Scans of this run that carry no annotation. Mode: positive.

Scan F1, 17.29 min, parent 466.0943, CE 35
strong (>30%): 368.9203
medium (5-30%): 207.1112 345.0815 448.4745 447.6989 449.0840 390.1742
weak (<5%): 368.2029 320.0189 389.0496

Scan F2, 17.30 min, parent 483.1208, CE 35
strong (>30%): 321.2250 465.2360 320.1550 442.0161 424.0909
medium (5-30%): 302.2267 459.7355 333.2686 418.7632 402.2343 421.2111 330.2974 186.0787 455.0652

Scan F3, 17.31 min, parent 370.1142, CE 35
strong (>30%): 208.1673 207.0790
medium (5-30%): 250.1965
weak (<5%): 130.0845 175.1130 131.0464 248.9664

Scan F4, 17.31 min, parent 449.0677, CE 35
strong (>30%): 287.1176 207.0953 369.0705
medium (5-30%): 402.6961 351.1006 194.9338 403.3031 415.7975 431.2286 174.1610 412.9378
weak (<5%): 303.0641 302.0462 259.0495

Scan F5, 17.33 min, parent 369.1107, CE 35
strong (>30%): 207.0993
medium (5-30%): 130.1692
weak (<5%): 174.1897

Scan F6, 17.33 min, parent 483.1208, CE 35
strong (>30%): 465.1465 442.0483 321.2470 283.2782 320.1095
medium (5-30%): 422.7888 466.2096 250.8193 349.2410 439.3781 286.2193 363.1931
weak (<5%): 354.1777 386.1284

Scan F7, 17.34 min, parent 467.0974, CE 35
strong (>30%): 369.8741 346.0908 312.3347
medium (5-30%): 378.3182 448.5441 449.3538 207.9959 207.1204 224.1399 345.1709 450.0349 276.2297 423.4661 438.2246

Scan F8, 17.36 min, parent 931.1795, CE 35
strong (>30%): 741.6470 721.0731 474.1837 653.1042 607.2493
medium (5-30%): 592.3639

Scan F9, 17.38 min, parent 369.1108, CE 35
strong (>30%): 207.0599
weak (<5%): 174.0828 249.1100

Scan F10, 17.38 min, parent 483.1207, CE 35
strong (>30%): 465.1137 466.1469
medium (5-30%): 283.2443 442.1180 330.1406 207.0763 354.1872 437.0882 359.8164 305.1158 408.3166
weak (<5%): 339.4219 368.8287 403.3322

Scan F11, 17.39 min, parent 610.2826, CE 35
strong (>30%): 397.2676 448.1947
medium (5-30%): 449.2136 398.3000 577.2810 195.0971 436.2008 368.1907 365.2103 578.4075 236.1604 366.3159
weak (<5%): 437.1765 592.3105

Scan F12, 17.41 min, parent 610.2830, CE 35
strong (>30%): 448.2185 397.2760 398.3622
medium (5-30%): 449.1856 577.2759 195.1104 436.1161 365.2092 578.3168 368.2030 236.1712
weak (<5%): 366.2387 224.2127 437.1988

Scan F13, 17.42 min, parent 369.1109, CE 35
strong (>30%): 207.1537
weak (<5%): 249.0761 327.2771 174.1469 351.1888 352.0386 130.0882 328.3444

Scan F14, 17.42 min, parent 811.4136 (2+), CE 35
strong (>30%): 736.9643 680.1631
medium (5-30%): 736.3177 1165.5002 788.3105 722.7809 1164.5092 666.2114 681.0630 793.9149 1222.5883 1066.5344 1221.6420 1065.4745

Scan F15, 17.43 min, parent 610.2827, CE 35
strong (>30%): 448.2340 397.2778 449.1888
medium (5-30%): 398.2789 577.2853 195.1228 368.1841 436.2264 365.2161 578.2894 236.1448 366.1736
weak (<5%): 437.2871 592.3057

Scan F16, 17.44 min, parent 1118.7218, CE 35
strong (>30%): 1039.4150

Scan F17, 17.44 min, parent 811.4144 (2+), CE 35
strong (>30%): 737.0562 680.2353
medium (5-30%): 736.3832 788.6287 1165.6292 680.9909 722.7646 666.2354 793.7621 1066.4572 1164.5732 1222.5670 1065.5461 1166.5068

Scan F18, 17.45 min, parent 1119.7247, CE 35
strong (>30%): 879.0502

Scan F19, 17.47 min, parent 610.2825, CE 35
strong (>30%): 397.2773 448.1913
medium (5-30%): 449.2313 398.3583 577.2333 195.1303 436.2020 368.2084 365.2270 578.2462 236.1130
weak (<5%): 366.2748 592.2791 434.2631

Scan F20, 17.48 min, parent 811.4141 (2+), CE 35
strong (>30%): 736.7032 680.4869
medium (5-30%): 737.4034 1165.6195 788.3327 666.2277 793.7756 722.7762 679.7891 1164.5602 1222.5835 788.9820 1166.5002 1066.5022

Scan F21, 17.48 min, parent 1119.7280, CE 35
strong (>30%): 1083.7449 671.3207 571.4901
medium (5-30%): 797.4678 1008.3778

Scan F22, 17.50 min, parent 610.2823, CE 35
strong (>30%): 397.2850 448.2134
medium (5-30%): 398.2831 449.2218 577.2678 195.1219 365.2512 436.1667 368.1977 578.3439 236.1545 366.2761
weak (<5%): 592.2756 437.1744

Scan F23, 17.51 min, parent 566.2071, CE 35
strong (>30%): 225.0170 207.0806 548.1113
medium (5-30%): 368.7305 403.3592 538.3271 556.9777 552.0755 175.0886 324.7347 509.3884 551.1028 498.3838 345.8898

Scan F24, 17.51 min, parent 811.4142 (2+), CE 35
strong (>30%): 737.0082 680.1447 736.3306
medium (5-30%): 788.1229 1165.5122 1164.5399 681.0732 666.1625 722.6834 794.0569 1221.5486 1065.4905 793.2026 1066.5212

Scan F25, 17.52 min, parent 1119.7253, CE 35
strong (>30%): 1101.4186 668.5288 445.3276
medium (5-30%): 1060.0991

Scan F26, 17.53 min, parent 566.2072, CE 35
strong (>30%): 225.1588 207.2272 548.5111
medium (5-30%): 324.9883 368.8970 547.6529 486.1979 386.4039 538.3844 530.8702 557.4384 387.0659 291.2344 328.3099

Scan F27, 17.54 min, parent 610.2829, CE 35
strong (>30%): 448.2177 397.2613
medium (5-30%): 577.2680 398.3566 449.2339 436.1777 195.1174 368.1801 365.2800 578.2398 236.1696
weak (<5%): 366.2402 592.2163 437.2353

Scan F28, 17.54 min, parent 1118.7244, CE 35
strong (>30%): 470.3545

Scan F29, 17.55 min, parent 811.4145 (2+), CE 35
strong (>30%): 736.7086 680.4796
medium (5-30%): 737.5512 679.7764 788.1633 1165.5781 1164.5586 666.1642 723.0770 1066.5284 793.2551 794.0223 1222.5393 1221.6440

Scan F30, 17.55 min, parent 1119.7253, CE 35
strong (>30%): 1061.8044 996.1379

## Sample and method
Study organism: Brassica oleracea var. capitata
Acquired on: LTQ-FT (Thermo Fisher Scientific)
Run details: tissue: leaf; organism: Brassica oleracea var. capitata; cultivar: T-767
Data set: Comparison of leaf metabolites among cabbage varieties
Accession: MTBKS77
